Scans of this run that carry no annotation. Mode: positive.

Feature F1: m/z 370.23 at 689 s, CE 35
131.24:54 278.02:82 290.06:61 307.11:147 323.95:142 324.98:217 326.09:55 326.93:155 328.06:85 328.97:999 329.85:49 334.17:67 346.63:69 352.09:364 353.16:66 354.53:120 355.24:70 369.91:55

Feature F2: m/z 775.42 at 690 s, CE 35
757.22:999

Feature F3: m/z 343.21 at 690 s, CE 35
230.95:77 261.65:114 269.02:98 272.33:50 283.08:81 285.12:73 296.94:160 297.97:344 301.89:159 302.94:104 311.17:81 313.79:41 325.04:999 326.15:72 327.28:367 328.12:239 328.98:67 342.97:51

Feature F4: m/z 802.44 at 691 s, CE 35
261.12:90 261.85:263 368.65:308 369.53:897 474.14:60 475.49:206 476.46:273 477.38:999 582.35:100 583.59:273 584.36:330 585.26:950 691.46:60 692.92:135 693.73:51

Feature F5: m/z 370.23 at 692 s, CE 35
177.08:78 197.06:47 316.95:53 320.03:58 324.02:124 325.25:220 327.25:166 328.98:999 329.98:40 331.79:44 333.81:47 334.68:68 342.19:97 351.89:387 353.01:127 354.05:48 355.06:85

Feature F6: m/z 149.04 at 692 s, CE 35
133.08:999

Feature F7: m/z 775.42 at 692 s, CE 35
715.87:999

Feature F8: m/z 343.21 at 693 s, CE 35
114.94:86 207.44:53 229.91:60 261.85:115 283.35:80 287.19:63 296.97:374 298.08:129 298.97:60 301.96:622 314.62:89 319.77:226 323.06:87 325.05:999 325.95:109 327.07:455 328.07:198 343.09:290

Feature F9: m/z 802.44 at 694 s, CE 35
261.25:66 261.90:168 368.62:205 369.57:600 473.81:40 474.76:68 475.74:161 477.12:999 583.20:182 584.55:585 585.43:662 690.84:51 692.95:54

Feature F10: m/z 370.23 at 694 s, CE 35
201.90:49 245.08:50 278.07:85 282.13:111 310.90:41 324.41:154 325.23:307 327.47:56 328.94:999 329.81:170 346.42:84 351.70:438 353.97:162 354.99:249 361.59:90

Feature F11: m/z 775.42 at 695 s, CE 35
506.72:326 572.20:277 580.83:367 757.39:999

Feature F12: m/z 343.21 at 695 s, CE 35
261.75:140 268.94:74 285.29:73 296.88:260 297.94:80 302.05:215 303.06:102 307.00:82 308.19:45 314.93:72 320.19:49 325.10:999 327.10:102 328.10:119

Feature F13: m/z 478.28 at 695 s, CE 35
288.71:165 314.78:228 339.86:212 371.04:189 396.78:192 414.08:135 431.63:193 432.95:224 436.96:999 437.90:186 441.78:253 449.10:158 455.43:139 457.77:210 458.91:197 459.81:699 461.59:335 463.19:468

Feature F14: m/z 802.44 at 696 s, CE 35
261.07:44 261.84:227 368.78:426 369.71:809 474.01:66 475.12:91 476.31:332 477.37:999 582.67:111 583.95:393 585.08:859 690.67:43 692.23:67 693.18:51

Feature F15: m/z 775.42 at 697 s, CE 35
639.55:558 728.58:372 732.11:577 758.60:999

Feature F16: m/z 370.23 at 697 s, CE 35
130.94:88 176.98:63 277.92:88 295.88:129 306.26:257 307.28:81 325.15:528 327.11:176 328.90:999 329.65:52 333.92:112 347.00:76 351.81:541 353.10:212 353.91:221 354.90:148 356.04:106 359.40:84

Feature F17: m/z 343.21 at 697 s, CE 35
119.17:181 244.05:57 262.01:67 280.14:170 283.30:79 297.00:228 298.09:103 301.90:184 303.01:180 307.14:92 311.36:75 312.70:81 314.86:139 319.56:70 325.11:999 326.43:167 327.10:133 328.13:149

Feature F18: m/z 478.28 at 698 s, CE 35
348.78:212 389.54:527 395.37:226 396.87:198 431.81:146 433.26:999 436.90:441 437.81:366 439.67:279 441.29:301 442.00:382 443.30:125 445.01:171 455.70:551 458.99:358 459.83:478 460.81:666 462.80:508

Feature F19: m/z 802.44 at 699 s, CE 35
260.46:50 261.56:374 368.26:213 369.07:478 369.67:787 475.01:109 475.85:280 476.70:672 477.47:811 582.03:44 583.05:186 584.20:726 585.30:999 690.97:45 691.80:120 692.77:80 792.21:42

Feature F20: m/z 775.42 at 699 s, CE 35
299.93:801 717.08:999 737.61:391 739.20:795 767.98:934

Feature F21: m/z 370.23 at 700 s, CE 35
151.02:64 173.04:69 247.04:53 261.66:64 278.03:115 308.05:81 324.07:195 325.11:999 327.15:84 328.32:188 328.95:953 346.49:112 349.79:193 352.01:323 353.27:227 353.98:61 354.99:203 359.83:64

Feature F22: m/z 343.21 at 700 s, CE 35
119.22:51 153.88:48 235.13:76 240.24:68 261.80:124 283.05:58 296.99:97 298.00:100 301.98:305 303.11:43 306.85:88 317.57:60 319.43:44 325.01:999 326.38:85 327.13:106 331.47:51

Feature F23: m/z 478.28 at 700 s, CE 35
268.52:216 343.00:196 351.68:285 352.73:130 379.60:309 389.59:321 391.03:282 431.37:381 436.22:310 436.97:837 441.62:239 450.45:192 455.76:271 459.85:999 460.67:227 461.85:173 463.03:327 477.89:210

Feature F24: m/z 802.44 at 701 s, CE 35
261.11:125 261.84:255 367.65:75 368.84:485 369.65:912 474.75:57 475.83:196 476.90:999 477.59:421 582.99:102 584.35:771 585.28:692 692.58:185 729.44:64 784.95:44

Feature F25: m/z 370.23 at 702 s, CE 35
278.29:118 289.75:47 307.21:137 311.28:72 325.09:400 328.83:999 332.01:68 346.77:52 352.04:478 353.18:159 355.00:275

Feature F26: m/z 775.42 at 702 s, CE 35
445.14:495 505.35:690 571.04:609 580.85:550 757.21:999 758.04:265

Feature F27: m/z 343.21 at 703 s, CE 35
145.19:86 229.33:59 261.61:61 283.05:101 284.19:125 296.09:100 297.07:259 297.91:217 300.58:102 301.92:149 303.28:64 319.93:145 325.18:999 326.13:160 327.08:173 328.74:217 334.17:140 342.87:77

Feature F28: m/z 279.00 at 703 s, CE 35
149.13:283 167.03:91 193.14:53 201.28:104 204.84:691 207.06:46 221.12:47 223.13:45 235.02:86 237.43:304 238.04:999 253.03:41 255.29:64 255.99:79 260.87:312 263.17:72 278.71:51

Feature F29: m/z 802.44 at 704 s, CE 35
261.25:120 261.86:364 368.21:243 368.96:285 369.61:999 474.61:152 475.70:244 476.47:567 477.39:931 582.53:177 583.39:138 584.33:759 585.36:868 691.45:49 692.38:88 693.38:73

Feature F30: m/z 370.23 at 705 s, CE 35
241.34:67 267.28:129 278.25:89 279.68:73 307.14:90 311.10:51 324.15:129 325.02:177 328.89:999 329.93:134 334.02:251 342.00:59 346.96:57 351.93:563 353.00:231 354.27:141 354.93:120 355.82:68

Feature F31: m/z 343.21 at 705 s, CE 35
244.84:48 261.84:181 295.29:51 297.00:464 297.84:83 298.83:143 301.91:133 323.29:53 325.01:999 327.19:238 327.95:44 329.04:41

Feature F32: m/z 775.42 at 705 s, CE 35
593.38:259 729.46:214 739.58:260 758.54:999

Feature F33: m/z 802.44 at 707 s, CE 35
261.70:380 367.16:43 368.26:85 369.07:717 369.80:533 474.05:62 475.52:311 476.57:500 477.44:907 581.53:46 582.84:153 584.06:468 585.04:999 585.89:48 690.40:65 691.45:87 692.42:107 693.29:48

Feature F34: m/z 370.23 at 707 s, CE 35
243.18:42 277.95:73 307.30:59 316.93:41 324.16:183 325.13:516 327.25:41 328.97:999 329.95:62 351.96:484 352.94:186 353.94:49 355.10:72

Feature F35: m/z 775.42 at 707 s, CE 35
743.22:999 756.92:775 757.84:745

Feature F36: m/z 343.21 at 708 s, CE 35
200.15:235 245.12:216 261.58:148 269.49:122 271.04:145 287.26:337 296.98:612 298.01:473 298.93:185 300.83:143 301.94:788 307.89:115 311.25:87 325.14:999 327.10:126 328.03:84 328.87:122 333.74:106

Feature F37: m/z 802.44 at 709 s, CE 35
261.00:84 261.80:304 367.91:42 368.67:247 369.45:959 474.76:90 475.93:305 477.06:999 477.71:376 582.58:283 583.88:320 584.77:980 585.65:227 691.38:40 692.66:107

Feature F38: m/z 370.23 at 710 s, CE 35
239.63:70 282.13:59 307.05:67 311.24:108 323.91:41 325.03:193 327.21:149 329.05:999 335.28:73 346.87:56 351.80:275 352.92:181 353.94:97 355.48:154

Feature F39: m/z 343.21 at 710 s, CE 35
163.21:120 261.89:171 269.04:128 281.14:64 283.36:64 297.10:378 298.10:96 301.73:491 303.24:68 310.83:69 315.87:120 321.77:76 323.32:58 325.07:999 326.28:57 327.30:188 328.08:175 328.85:53

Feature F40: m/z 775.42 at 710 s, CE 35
250.09:157 581.02:171 710.76:347 757.25:999

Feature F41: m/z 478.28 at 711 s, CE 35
262.13:114 380.22:132 386.88:150 391.19:185 414.77:91 431.67:213 433.48:335 436.74:999 438.02:156 441.99:218 442.97:108 449.43:133 454.76:200 459.77:391 461.08:203 462.23:142 463.55:213 468.81:301

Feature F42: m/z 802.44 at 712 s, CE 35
261.07:49 261.74:189 367.65:102 369.02:566 369.75:620 473.25:63 474.60:119 475.57:178 476.18:192 476.96:999 477.61:275 581.57:49 582.44:72 583.57:339 584.66:682 585.57:449 691.96:88 692.79:141

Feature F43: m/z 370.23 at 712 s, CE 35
285.05:61 307.04:151 311.45:98 324.10:294 325.08:269 327.46:151 328.98:999 346.40:50 352.03:384 355.01:52

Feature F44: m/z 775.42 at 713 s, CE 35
721.66:999

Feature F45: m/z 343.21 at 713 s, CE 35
112.91:40 129.75:46 154.08:52 261.68:120 283.18:136 297.34:132 299.20:82 302.00:306 314.29:91 319.60:82 323.01:96 325.04:999 327.14:196 328.52:65 329.13:59

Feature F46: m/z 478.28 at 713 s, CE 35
288.08:680 361.31:433 369.54:296 419.92:231 421.83:562 425.76:340 431.37:741 431.98:484 437.07:477 437.95:327 442.09:574 446.72:288 450.62:389 454.34:653 455.53:999 459.93:994 460.78:524 462.72:856

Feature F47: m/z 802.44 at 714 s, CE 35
261.62:280 368.78:293 369.56:728 472.91:64 475.54:168 476.61:508 477.34:770 582.18:52 583.14:128 583.78:98 584.99:999 691.65:64

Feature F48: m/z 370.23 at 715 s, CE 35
178.32:76 200.36:78 269.32:50 278.05:139 285.24:58 307.00:250 324.02:129 325.12:618 327.20:171 327.95:60 328.96:999 335.02:96 336.07:80 342.22:65 352.04:362 352.93:279 353.79:136 354.91:464

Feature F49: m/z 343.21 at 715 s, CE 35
129.19:132 227.18:73 234.66:191 261.30:115 261.95:71 280.12:93 297.03:431 298.15:224 300.95:124 301.96:381 303.26:81 315.86:127 320.07:111 325.16:999 326.24:66 327.05:284 328.07:161 329.11:90

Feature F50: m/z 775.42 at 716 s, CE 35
738.97:999 759.68:409

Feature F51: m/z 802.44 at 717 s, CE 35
261.41:148 262.17:84 367.54:85 368.65:186 369.47:909 370.19:83 475.97:300 477.04:999 477.79:459 582.44:106 583.17:103 584.15:490 585.05:925 586.02:41 691.61:81

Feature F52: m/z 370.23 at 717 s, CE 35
261.59:51 307.04:123 323.90:171 325.11:137 327.30:213 328.99:999 329.99:40 338.35:44 346.59:53 352.02:242 353.06:115 354.01:42 354.94:87 355.83:52

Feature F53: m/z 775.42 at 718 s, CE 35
630.11:302 649.61:876 683.38:999 747.11:772

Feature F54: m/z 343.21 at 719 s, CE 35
261.92:110 280.36:100 281.09:94 283.40:64 296.79:367 298.05:288 298.77:127 300.61:120 301.99:348 311.16:143 315.08:155 322.46:87 324.99:999 325.96:99 326.97:352 328.02:207 328.85:90 329.93:328

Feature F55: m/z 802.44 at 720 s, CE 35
261.38:283 262.15:42 368.02:42 369.36:999 472.31:42 475.30:129 476.51:559 477.28:536 582.59:108 583.86:370 584.96:851 585.80:138 691.46:57 692.51:80 759.17:44

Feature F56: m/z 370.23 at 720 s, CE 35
260.94:59 289.31:42 297.08:41 300.12:69 321.67:48 324.98:357 327.21:108 328.94:999 334.52:88 339.96:82 343.24:50 349.65:66 350.84:43 351.96:185 353.07:99 353.91:86 354.81:182 355.90:108

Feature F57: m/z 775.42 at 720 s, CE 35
711.49:328 728.64:999

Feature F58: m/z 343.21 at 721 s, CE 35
226.96:84 261.49:60 269.21:42 279.94:109 296.95:224 298.09:167 301.87:442 315.06:62 319.48:50 324.93:999 326.60:53 327.27:86 328.17:120

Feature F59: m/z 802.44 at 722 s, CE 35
261.60:327 367.17:60 368.14:207 369.22:861 369.90:514 474.56:130 475.55:319 476.73:999 477.44:985 582.82:118 583.93:403 584.69:687 585.33:853 690.83:67 692.35:82 693.30:103 784.05:46

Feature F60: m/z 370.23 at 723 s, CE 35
278.05:102 285.05:50 300.49:42 307.04:77 310.96:43 323.81:68 325.14:363 329.02:999 330.09:49 340.12:49 347.11:151 351.87:265 352.83:134 354.00:102 355.26:63 356.16:48

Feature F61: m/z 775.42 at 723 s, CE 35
525.18:564 688.21:335 739.39:999

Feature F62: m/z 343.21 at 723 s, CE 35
234.49:107 262.16:62 270.90:119 279.96:79 283.09:130 296.97:459 298.27:129 301.59:238 302.20:114 302.91:91 304.89:67 311.19:130 314.99:59 320.34:55 325.12:999 326.49:173 327.32:86 343.08:86

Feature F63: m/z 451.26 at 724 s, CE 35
308.38:128 316.69:62 321.21:57 332.04:186 388.09:216 389.00:66 390.94:161 405.02:166 408.76:167 409.70:381 414.72:257 415.67:114 420.03:108 422.92:53 428.80:166 433.08:999 433.79:100 435.84:59

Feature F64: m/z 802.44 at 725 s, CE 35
261.62:334 368.34:142 369.54:999 473.86:58 474.80:72 476.12:311 477.16:814 582.56:144 584.23:365 585.24:740 692.85:75

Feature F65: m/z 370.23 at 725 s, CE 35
261.61:70 280.41:54 306.88:82 312.24:92 324.99:398 326.04:50 327.22:98 328.93:999 333.99:43 334.92:71 352.06:291 353.19:165 355.01:145 356.03:119 362.00:115

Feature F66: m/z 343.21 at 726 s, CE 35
231.09:55 234.28:48 270.96:45 279.95:68 296.82:103 301.90:163 307.82:88 323.04:79 325.02:999 325.84:45 327.13:115 327.97:69

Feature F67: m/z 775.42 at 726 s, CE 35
581.54:344 719.55:915 732.02:968 757.15:999 758.57:563

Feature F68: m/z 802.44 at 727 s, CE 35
260.60:43 261.76:344 368.71:255 369.55:999 474.90:136 475.87:186 476.72:397 477.54:801 583.37:283 584.48:924 585.29:412 585.94:95 691.81:107 692.50:76 783.27:53

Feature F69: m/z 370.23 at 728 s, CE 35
306.95:151 324.08:114 325.11:203 326.82:157 328.94:999 346.75:87 348.89:40 349.85:108 351.97:173 353.10:96 354.98:46 358.79:85

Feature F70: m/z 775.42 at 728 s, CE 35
651.94:586 684.61:405 708.40:238 736.74:177 739.44:235 758.74:999 759.38:614

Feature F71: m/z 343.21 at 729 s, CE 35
212.12:66 234.87:145 261.96:112 297.08:568 298.03:91 299.07:61 301.92:607 314.89:247 318.42:44 319.22:80 319.95:82 325.00:999 325.84:67 327.16:268 328.13:139 329.11:70 330.86:50 333.54:50

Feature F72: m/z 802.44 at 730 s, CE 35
261.76:155 368.39:132 369.39:785 475.60:161 476.47:291 477.40:999 582.21:75 583.70:276 584.48:430 585.38:426 690.77:41 692.33:60

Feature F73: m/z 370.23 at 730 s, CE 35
261.57:56 276.91:44 278.09:45 280.18:40 307.15:216 324.16:179 325.09:273 327.15:197 328.93:999 333.94:55 351.95:243 352.90:168 355.00:135

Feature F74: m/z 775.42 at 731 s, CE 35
445.06:538 716.92:661 752.82:459 758.05:999

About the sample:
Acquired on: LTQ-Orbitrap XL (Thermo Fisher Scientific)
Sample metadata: blank injection
Project: Physcomitrella patens metabolite analysis using stable isotopes
